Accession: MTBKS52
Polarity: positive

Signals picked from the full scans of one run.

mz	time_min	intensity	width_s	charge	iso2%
1062.659	11.54	5.0e1	3	-	-
337.169	11.54	2.5e1	3	-	-
104.104	11.54	2.4e1	3	-	-
115.966	11.54	2.0e1	3	-	-
1056.628	11.56	5.7e1	2	-	-
141.965	11.56	2.9e1	5	-	-
141.956	11.58	2.7e1	6	-	-
128.953	11.58	2.7e1	22	-	-
423.272	11.59	5.9e1	5	-	-
405.258	11.59	5.4e1	3	-	-
633.191	11.59	7.1e1	5	1	-
405.264	11.59	5.4e1	4	-	-
632.195	11.59	4.7e1	4	-	-
1146.501	11.59	3.4e1	4	1	-
387.252	11.59	2.3e1	5	-	-
569.230	11.60	1.0e2	5	-	-
1149.519	11.60	8.5e1	3	-	-
1082.547	11.60	7.1e1	3	1	53
553.277	11.60	5.5e1	5	-	-
799.433	11.60	5.3e1	4	2	-
1057.578	11.60	5.0e1	3	2	-
1151.509	11.60	5.0e1	3	1	-
617.244	11.60	4.2e1	3	-	-
407.187	11.60	3.7e1	4	-	-
802.426	11.60	3.1e1	3	-	-
569.238	11.61	9.2e1	5	-	-
511.245	11.61	8.9e1	6	1	-
471.226	11.61	8.8e1	4	-	-
542.772	11.61	7.9e1	4	-	-
601.262	11.61	6.6e1	6	-	-
561.261	11.61	5.1e1	4	-	-
406.181	11.61	4.0e1	3	-	-
1059.087	11.61	3.7e1	3	-	-
1115.568	11.61	3.4e1	3	-	-
286.121	11.61	3.2e1	6	-	-
309.029	11.61	2.9e1	4	-	-
636.206	11.61	2.9e1	4	-	-
269.172	11.61	2.8e1	7	-	-
571.235	11.62	7.1e1	5	-	-
309.206	11.62	3.9e1	6	1	-
286.117	11.62	3.8e1	4	-	-
229.141	11.62	3.5e1	5	-	-
572.230	11.62	2.6e1	5	-	-
573.233	11.62	2.5e1	5	-	-
501.280	11.62	2.4e1	3	-	-
158.963	11.65	4.3e1	4	-	-
139.987	11.65	3.2e1	11	-	-
186.960	11.66	2.6e1	3	-	-
331.278	11.67	2.3e1	4	-	-
158.960	11.69	5.1e1	7	-	-
561.277	11.69	2.0e1	4	-	-
650.211	11.69	4.1e1	4	-	-
651.215	11.71	4.8e1	3	1	87
143.958	11.74	2.5e1	8	-	-
139.990	11.75	3.5e1	25	-	-
143.962	11.75	2.4e1	14	-	-
140.995	11.75	2.4e1	18	-	-
261.222	11.76	2.1e1	5	-	-
139.988	11.78	5.1e1	16	-	-
335.152	11.78	3.9e1	3	-	-
1102.799	11.78	2.6e1	5	2	-
504.266	11.78	2.1e1	6	-	-
1103.058	11.79	2.3e1	3	2	-
974.514	11.79	2.3e1	4	-	-
494.324	11.80	3.8e1	5	-	-
478.294	11.80	3.7e1	4	-	-
186.958	11.83	3.1e1	6	-	-
110.017	11.84	3.3e1	30	-	-
184.986	11.86	4.1e1	16	-	-
111.518	11.86	2.8e1	19	-	-
490.258	11.91	4.7e1	5	-	-
455.213	11.91	8.6e1	8	1	-
261.220	11.91	7.1e1	6	-	-
472.248	11.91	2.8e1	4	-	-
560.193	11.91	2.1e1	4	-	-
529.249	11.92	7.1e1	4	1	-
415.224	11.92	5.8e1	8	-	-
939.488	11.92	3.5e1	5	1	-
865.465	11.93	3.2e1	6	-	-
253.045	11.93	3.1e1	5	-	-
434.230	11.95	3.9e1	4	-	-
128.950	11.95	2.4e1	12	-	-
487.149	11.95	2.3e1	6	-	-
143.962	11.97	2.1e1	4	-	-
545.374	11.99	2.3e1	4	-	-
141.000	12.00	2.0e1	3	-	-
186.964	12.01	2.9e1	4	-	-
489.340	12.02	3.0e1	4	-	-
143.960	12.02	3.6e1	3	-	-
130.967	12.02	2.3e1	7	-	-
677.366	12.03	7.0e1	4	-	-
291.253	12.03	2.2e1	3	-	-
445.308	12.05	7.4e1	3	-	-
113.963	12.05	4.2e1	39	-	-
141.959	12.05	3.4e1	16	-	-
366.324	12.05	2.9e1	3	-	-
424.352	12.06	3.2e1	3	-	-
184.983	12.06	2.9e1	5	-	-
410.344	12.06	2.3e1	4	-	-
703.385	12.08	3.0e1	10	-	-
424.359	12.08	2.6e1	5	-	-
336.262	12.09	2.4e1	7	-	-
184.986	12.10	3.3e1	7	-	-
158.961	12.11	4.6e1	36	-	-
436.280	12.13	9.4e1	5	1	-
476.273	12.13	4.4e1	3	-	-
110.020	12.13	2.5e1	5	-	-
907.570	12.13	2.4e1	4	1	-
313.269	12.13	2.6e1	5	-	-
510.208	12.13	2.3e1	5	-	-
262.143	12.16	5.2e1	4	-	-
161.096	12.16	2.2e1	4	-	-
991.669	12.18	3.7e1	3	-	-
595.255	12.18	2.8e1	6	-	-
297.139	12.19	4.1e1	4	-	-
619.274	12.19	5.5e1	8	1	-
143.957	12.19	3.1e1	6	-	-
480.305	12.20	9.6e1	5	1	-
597.299	12.20	9.0e1	6	-	-
553.298	12.20	3.2e1	3	-	-
337.268	12.22	3.1e1	7	-	-
140.994	12.24	2.7e1	17	-	-
277.214	12.24	5.7e1	4	-	-
415.222	12.25	5.3e1	7	1	-
455.215	12.25	3.0e1	3	-	-
412.206	12.25	2.5e1	4	-	-
141.986	12.25	2.5e1	9	-	-
544.337	12.26	4.2e1	5	-	-
261.220	12.26	2.7e1	7	-	-
101.070	12.27	2.0e1	5	-	-
143.962	12.28	3.2e1	17	-	-
110.018	12.31	2.6e1	23	-	-
182.964	12.32	2.7e1	4	-	-
184.985	12.35	3.9e1	21	-	-
112.517	12.35	2.3e1	13	-	-
143.960	12.37	3.2e1	9	-	-
141.959	12.37	3.0e1	5	-	-
703.387	12.39	3.8e1	6	-	-
433.234	12.40	3.0e1	4	-	-
321.186	12.40	2.6e1	4	-	-
335.256	12.41	9.4e1	9	-	-
336.264	12.41	2.2e1	3	-	-
141.986	12.44	2.4e1	9	-	-
113.963	12.45	3.3e1	12	-	-
141.958	12.46	3.3e1	4	-	-
112.513	12.48	2.1e1	5	-	-
539.316	12.51	6.4e1	2	-	-
355.282	12.51	2.7e1	5	-	-
140.997	12.51	2.5e1	3	-	-
289.641	12.53	2.3e1	2	-	-
544.334	12.54	4.1e1	3	-	-
128.953	12.54	2.1e1	4	-	-
433.233	12.55	3.0e1	9	-	-
165.985	12.56	2.0e1	13	-	-
335.261	12.57	2.4e1	4	-	-
115.965	12.57	3.2e1	83	-	-
143.958	12.57	3.1e1	5	-	-
335.254	12.57	2.5e1	3	1	-
149.023	12.58	7.4e1	4	-	-
301.137	12.59	5.0e1	5	-	-
283.204	12.61	8.0e1	4	1	-
186.955	12.63	2.7e1	3	-	-
184.985	12.68	4.7e1	16	-	-
158.962	12.68	3.6e1	23	-	-
141.957	12.70	2.7e1	4	-	-
186.970	12.71	2.7e1	4	-	-
546.321	12.72	8.8e1	6	-	-
580.320	12.72	4.3e1	5	-	-
545.372	12.73	4.1e1	3	-	-
747.425	12.74	2.1e1	3	-	-
622.365	12.75	6.5e1	5	-	-
113.964	12.75	3.1e1	22	-	-
303.686	12.77	2.9e1	5	2	-
140.997	12.77	2.4e1	6	-	-
139.988	12.78	6.2e1	31	-	-
182.964	12.78	2.4e1	2	-	-
812.447	12.79	2.2e1	6	-	-
243.885	12.79	2.0e1	5	-	-
184.987	12.83	4.5e1	5	-	-
747.427	12.85	2.4e1	4	-	-
545.380	12.86	2.1e1	4	-	-
112.518	12.87	2.3e1	13	-	-
489.257	12.88	3.2e1	5	-	-
184.982	12.90	3.8e1	2	-	-
491.272	12.94	9.3e1	6	1	-
565.201	12.94	6.5e1	6	-	-
604.204	12.94	2.0e1	8	-	-
473.261	12.95	8.4e1	6	1	-
1017.562	12.95	4.7e1	4	1	-
563.196	12.95	3.0e1	6	-	-
562.191	12.95	2.8e1	6	-	-
563.206	12.95	3.0e1	4	-	-
473.151	12.96	3.5e1	7	-	-
546.315	12.97	9.7e1	4	-	-
334.307	12.97	5.1e1	3	-	-
228.234	12.97	2.2e1	4	-	-
580.323	12.98	4.4e1	5	-	-
545.381	12.99	6.7e1	3	-	-
812.459	13.00	7.2e1	5	1	-
285.218	13.00	5.8e1	5	1	-
